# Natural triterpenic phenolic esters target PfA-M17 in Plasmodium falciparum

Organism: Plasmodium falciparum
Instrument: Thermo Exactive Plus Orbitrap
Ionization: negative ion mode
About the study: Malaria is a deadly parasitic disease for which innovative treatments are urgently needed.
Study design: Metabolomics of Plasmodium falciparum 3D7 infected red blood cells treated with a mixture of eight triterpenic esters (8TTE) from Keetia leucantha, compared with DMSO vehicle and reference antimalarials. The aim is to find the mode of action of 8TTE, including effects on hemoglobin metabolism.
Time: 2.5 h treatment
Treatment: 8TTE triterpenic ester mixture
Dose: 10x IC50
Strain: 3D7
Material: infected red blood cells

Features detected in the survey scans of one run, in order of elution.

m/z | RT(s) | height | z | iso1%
357.239 | 1244 | 1.9e6 | 1 | 21
379.296 | 1244 | 8.0e5 | 1 | 25
390.264 | 1244 | 1.7e6 | 1 | 22
379.259 | 1244 | 1.1e6 | 1 | 25
400.325 | 1244 | 9.6e5 | - | -
439.280 | 1244 | 9.6e5 | 1 | 25
353.200 | 1244 | 7.0e5 | - | -
439.353 | 1244 | 5.2e5 | - | -
468.343 | 1244 | 4.3e5 | - | -
466.364 | 1245 | 8.9e5 | 1 | 27
399.322 | 1246 | 4.1e6 | - | -
442.335 | 1246 | 1.6e6 | - | -
449.301 | 1247 | 2.6e6 | 1 | 25
471.379 | 1247 | 1.2e6 | 1 | 28
485.278 | 1247 | 5.9e5 | - | -
258.207 | 1248 | 1.7e6 | 1 | 13
293.186 | 1248 | 6.1e5 | - | -
409.264 | 1248 | 4.5e5 | - | -
582.376 | 1248 | 4.5e5 | - | -
433.308 | 1248 | 3.9e6 | 1 | 22
397.306 | 1248 | 3.1e6 | 1 | 26
477.315 | 1248 | 1.4e6 | 1 | 23
407.267 | 1248 | 1.4e6 | - | -
743.589 | 1248 | 1.3e6 | 1 | 49
403.296 | 1248 | 1.3e6 | 1 | 25
432.312 | 1248 | 9.9e5 | - | -
476.318 | 1248 | 8.0e5 | - | -
746.504 | 1248 | 6.9e5 | - | -
598.442 | 1248 | 4.7e5 | - | -
251.249 | 1248 | 4.3e5 | - | -
373.306 | 1249 | 6.1e5 | - | -
414.313 | 1249 | 6.0e5 | - | -
378.337 | 1249 | 5.2e5 | - | -
455.348 | 1249 | 1.3e6 | 1 | 27
373.262 | 1249 | 9.7e5 | 1 | 21
413.374 | 1249 | 8.2e5 | 1 | 27
380.280 | 1249 | 7.5e5 | 1 | 25
397.226 | 1249 | 4.6e5 | - | -
334.238 | 1250 | 2.5e6 | 1 | 21
414.285 | 1250 | 8.6e5 | 1 | 25
327.264 | 1250 | 4.6e5 | - | -
359.254 | 1250 | 4.1e6 | 1 | 19
481.327 | 1250 | 2.6e6 | 1 | 28
392.243 | 1250 | 1.0e6 | 1 | 23
457.283 | 1250 | 7.3e5 | 1 | 26
656.520 | 1250 | 4.2e5 | 1 | 50
337.285 | 1252 | 1.5e6 | 1 | 23
445.306 | 1252 | 1.4e6 | 1 | 25
458.315 | 1252 | 5.9e5 | - | -
469.327 | 1252 | 1.4e6 | 1 | 27
404.268 | 1252 | 1.3e6 | 1 | 16
447.335 | 1252 | 7.5e5 | 1 | 26
456.343 | 1252 | 6.1e5 | - | -
412.270 | 1253 | 3.8e6 | 1 | 23
346.240 | 1253 | 2.8e6 | 1 | 17
390.247 | 1253 | 2.0e6 | - | -
653.521 | 1253 | 1.4e6 | 1 | 37
389.251 | 1253 | 9.9e5 | - | -
569.452 | 1253 | 6.2e5 | 1 | 40
407.327 | 1253 | 2.4e6 | 1 | 25
451.317 | 1253 | 1.5e6 | 1 | 26
470.367 | 1253 | 6.2e5 | - | -
692.556 | 1253 | 6.1e5 | 1 | 49
438.333 | 1253 | 4.3e5 | - | -
453.332 | 1254 | 3.0e6 | 1 | 26
324.254 | 1254 | 6.5e5 | - | -
482.359 | 1254 | 8.2e5 | 1 | 28
596.572 | 1254 | 4.7e5 | - | -
481.400 | 1255 | 1.4e6 | 1 | 30
447.306 | 1255 | 1.3e6 | - | -
269.223 | 1255 | 1.1e6 | 1 | 15
421.379 | 1255 | 7.4e5 | 1 | 30
429.332 | 1255 | 2.4e6 | 1 | 25
443.304 | 1256 | 2.5e6 | 1 | 28
342.264 | 1256 | 2.4e6 | 1 | 19
255.224 | 1256 | 4.4e5 | - | -
634.478 | 1256 | 4.2e5 | - | -
443.384 | 1257 | 1.9e6 | 1 | 27
336.254 | 1257 | 1.4e6 | 1 | 20
663.567 | 1257 | 8.6e5 | 1 | 40
373.270 | 1257 | 7.3e5 | - | -
568.468 | 1257 | 6.2e5 | 1 | 35
430.280 | 1257 | 3.0e6 | 1 | 25
745.501 | 1257 | 1.5e6 | - | -
691.572 | 1257 | 1.2e6 | 1 | 39
250.144 | 1257 | 7.0e5 | - | -
772.520 | 1257 | 5.6e5 | - | -
795.516 | 1257 | 5.1e5 | - | -
580.468 | 1257 | 4.8e5 | - | -
567.484 | 1258 | 3.9e6 | 1 | 32
389.263 | 1258 | 1.5e6 | - | -
319.215 | 1258 | 1.4e6 | 1 | 16
435.285 | 1258 | 1.2e6 | 1 | 25
344.259 | 1258 | 1.2e6 | - | -
863.563 | 1258 | 1.1e6 | - | -
775.547 | 1258 | 8.7e5 | 1 | 41
369.311 | 1258 | 8.0e5 | - | -
388.266 | 1258 | 7.6e5 | - | -
363.241 | 1258 | 6.9e5 | - | -
361.257 | 1258 | 6.4e5 | - | -
